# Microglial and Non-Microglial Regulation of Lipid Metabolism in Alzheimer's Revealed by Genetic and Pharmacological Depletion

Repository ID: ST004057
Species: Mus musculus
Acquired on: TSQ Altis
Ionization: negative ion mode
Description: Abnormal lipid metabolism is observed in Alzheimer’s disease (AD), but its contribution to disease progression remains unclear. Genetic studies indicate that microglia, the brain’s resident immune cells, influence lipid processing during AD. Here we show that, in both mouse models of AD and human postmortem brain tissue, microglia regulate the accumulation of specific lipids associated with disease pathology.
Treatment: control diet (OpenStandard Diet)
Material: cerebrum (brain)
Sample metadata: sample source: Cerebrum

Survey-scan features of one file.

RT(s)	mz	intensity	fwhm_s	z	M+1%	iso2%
23	944.0	6.5e4	5	-	-	-
23	986.2	6.3e4	5	-	-	-
23	874.7	6.2e4	7	-	-	-
23	947.1	5.7e4	4	-	-	-
23	913.2	4.7e4	3	-	-	-
23	983.5	4.6e4	7	-	-	-
23	720.2	1.4e5	4	-	-	-
23	513.7	1.1e5	6	-	-	-
23	875.7	1.0e5	7	-	-	-
23	804.8	1.0e5	3	-	-	-
23	682.6	9.0e4	5	-	-	-
23	920.2	8.2e4	6	-	-	-
23	719.3	7.5e4	2	-	-	-
23	863.1	6.4e4	5	-	-	-
23	551.4	6.2e4	3	-	-	-
23	959.4	5.4e4	12	-	-	-
23	995.4	3.3e4	4	-	-	-
24	797.9	1.3e5	7	-	-	-
24	676.5	1.2e5	10	-	-	-
24	528.1	8.9e4	4	-	-	-
24	584.3	7.0e4	4	-	-	-
24	605.6	6.4e4	5	-	-	-
24	958.6	5.5e4	7	-	-	-
24	977.5	5.3e4	5	-	-	-
24	999.5	2.7e4	3	-	-	-
24	843.7	8.9e4	6	-	-	-
24	829.1	8.2e4	6	-	-	-
24	923.2	7.5e4	9	-	-	-
24	660.9	7.1e4	7	-	-	-
24	972.7	7.0e4	7	-	-	-
24	925.0	6.9e4	4	-	-	-
24	607.3	6.7e4	4	-	-	-
24	941.5	6.5e4	4	-	-	-
24	922.4	6.2e4	9	-	-	-
24	937.3	5.8e4	9	-	-	-
24	932.6	5.5e4	7	1	94	-
24	982.1	5.3e4	4	-	-	-
24	988.6	5.1e4	12	-	-	-
24	969.4	4.2e4	4	-	-	-
24	970.8	3.5e4	7	-	-	-
25	693.6	1.4e5	4	-	-	-
25	763.5	1.3e5	10	-	-	-
25	821.3	1.2e5	4	-	-	-
25	757.7	8.4e4	4	-	-	-
25	691.6	7.9e4	7	-	-	-
25	711.7	7.9e4	3	-	-	-
25	594.7	7.7e4	6	-	-	-
25	610.3	6.4e4	6	-	-	-
25	873.6	5.9e4	14	-	-	-
25	975.1	5.1e4	3	-	-	-
25	974.1	4.9e4	5	-	-	-
25	940.0	4.6e4	5	-	-	-
25	907.2	4.6e4	5	-	-	-
25	954.9	4.5e4	10	-	-	-
25	994.0	3.6e4	3	-	-	-
25	981.3	3.0e4	4	-	-	-
25	764.5	1.3e5	6	-	-	-
25	680.8	1.1e5	4	-	-	-
25	998.1	6.0e4	4	-	-	-
25	895.5	5.5e4	8	-	-	-
25	976.7	5.5e4	6	-	-	-
25	967.0	3.8e4	6	-	-	-
26	823.7	1.1e5	7	-	-	-
26	883.1	9.6e4	7	-	-	-
26	612.3	8.3e4	4	-	-	-
26	945.8	7.1e4	5	-	-	-
26	953.3	6.9e4	4	-	-	-
26	851.9	6.5e4	4	-	-	-
26	942.1	5.0e4	3	-	-	-
26	908.8	3.7e4	6	-	-	-
26	684.6	1.3e5	6	-	-	-
26	717.2	9.4e4	5	-	-	-
26	674.8	9.3e4	15	-	-	-
26	771.2	8.8e4	2	-	-	-
26	903.6	6.8e4	3	-	-	-
26	899.5	6.5e4	8	-	-	-
26	930.0	6.3e4	5	-	-	-
26	855.4	5.3e4	5	-	-	-
27	872.4	6.7e4	12	-	-	-
27	982.6	6.5e4	9	-	-	-
27	924.0	6.2e4	5	-	-	-
27	879.2	1.0e5	2	-	-	-
27	612.0	8.0e4	4	-	-	-
27	875.4	7.8e4	4	-	-	-
27	604.6	6.6e4	5	-	-	-
27	978.4	6.1e4	6	-	-	-
28	635.5	8.7e4	7	-	-	-
28	735.0	8.1e4	5	-	-	-
28	681.9	7.8e4	4	-	-	-
28	975.7	6.1e4	7	-	-	-
28	599.1	3.5e4	4	-	-	-
28	945.0	3.3e4	8	-	-	-
28	514.1	9.4e4	4	-	-	-
29	901.3	7.0e4	5	-	-	-
